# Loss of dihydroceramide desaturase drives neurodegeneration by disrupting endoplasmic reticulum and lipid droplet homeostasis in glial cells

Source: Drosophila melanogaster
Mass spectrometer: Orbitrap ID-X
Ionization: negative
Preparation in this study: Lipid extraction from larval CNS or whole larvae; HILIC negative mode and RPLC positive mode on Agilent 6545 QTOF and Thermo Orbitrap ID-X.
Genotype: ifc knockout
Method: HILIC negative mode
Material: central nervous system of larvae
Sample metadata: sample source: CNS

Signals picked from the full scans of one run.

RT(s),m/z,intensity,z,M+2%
322,124.005,2.9e3,-,-
322,275.935,2.5e3,-,-
322,156.057,2.3e3,-,-
322,298.914,2.2e3,-,-
322,146.046,2.1e3,-,-
324,98.025,2.2e4,-,-
324,99.019,7.8e3,-,-
324,283.259,7.8e3,-,-
324,170.997,5.0e3,-,-
324,109.041,4.4e3,-,-
324,144.057,3.7e3,-,-
324,217.022,2.5e3,-,-
324,176.046,2.3e3,-,-
324,132.030,2.2e3,-,-
324,162.067,2.0e3,-,-
324,117.046,2.0e3,-,-
326,142.051,5.3e3,-,-
326,85.029,4.8e3,-,-
326,125.010,3.7e3,-,-
326,162.982,3.6e3,-,-
326,171.102,3.0e3,-,-
326,105.046,2.7e3,-,-
326,112.040,2.5e3,-,-
326,94.030,2.4e3,-,-
326,127.015,2.0e3,-,-
328,199.805,2.0e4,-,-
328,87.045,3.9e3,-,-
328,158.036,3.6e3,-,-
328,154.026,3.6e3,-,-
328,127.051,2.8e3,-,-
328,100.040,2.4e3,-,-
328,117.929,1.9e3,-,-
328,127.040,1.8e3,-,-
330,271.004,1.2e4,-,-
330,126.903,1.1e4,-,-
330,141.021,1.1e4,-,-
330,249.022,8.2e3,-,-
330,335.095,7.7e3,-,-
330,113.024,4.6e3,-,-
330,164.000,3.8e3,-,-
330,148.051,3.7e3,-,-
330,144.975,3.7e3,-,-
330,115.051,2.9e3,-,-
330,79.957,2.8e3,-,-
330,401.947,2.6e3,-,-
330,107.050,2.1e3,-,-
330,74.991,2.1e3,-,-
330,135.020,2.0e3,-,-
330,304.071,1.9e3,-,-
330,181.014,1.8e3,-,-
331,135.945,1.7e4,-,-
331,112.984,7.8e3,-,-
331,159.031,6.5e3,-,-
331,157.123,5.4e3,1,-
331,297.973,4.9e3,-,-
331,94.013,4.7e3,-,-
331,118.041,4.6e3,-,-
331,129.019,3.8e3,-,-
331,111.056,3.6e3,-,-
331,105.936,3.2e3,-,-
331,136.040,2.8e3,-,-
331,96.960,2.4e3,-,-
331,135.056,2.2e3,-,-
331,150.056,2.2e3,-,-
331,157.087,2.1e3,-,-
331,207.990,1.8e3,-,-
331,182.036,1.8e3,-,-
333,157.052,1.4e4,-,-
333,91.040,3.8e3,-,-
333,110.025,3.6e3,-,-
333,131.035,3.4e3,-,-
333,93.035,3.1e3,-,-
333,101.061,2.6e3,-,-
333,187.098,2.3e3,-,-
333,103.015,2.2e3,-,-
333,173.047,2.2e3,-,-
335,118.050,1.4e4,-,-
335,161.045,6.6e3,-,-
335,105.046,2.7e3,-,-
337,292.017,2.5e3,-,-
337,94.030,2.3e3,-,-
337,298.115,2.1e3,-,-
339,96.977,1.0e4,-,-
339,145.051,6.7e3,-,-
341,91.040,3.8e3,-,-
341,124.040,3.4e3,-,-
341,99.926,3.1e3,-,-
341,132.030,2.9e3,-,-
341,132.057,2.8e3,-,-
341,86.025,2.4e3,-,-
341,87.003,2.0e3,-,-
343,154.947,2.3e4,-,-
343,172.958,2.2e4,-,-
343,235.954,1.2e4,-,-
343,141.030,6.9e3,-,-
343,232.925,5.0e3,-,-
343,368.038,5.0e3,-,-
343,154.945,3.3e3,-,-
343,108.020,3.1e3,-,-
343,122.036,2.7e3,-,-
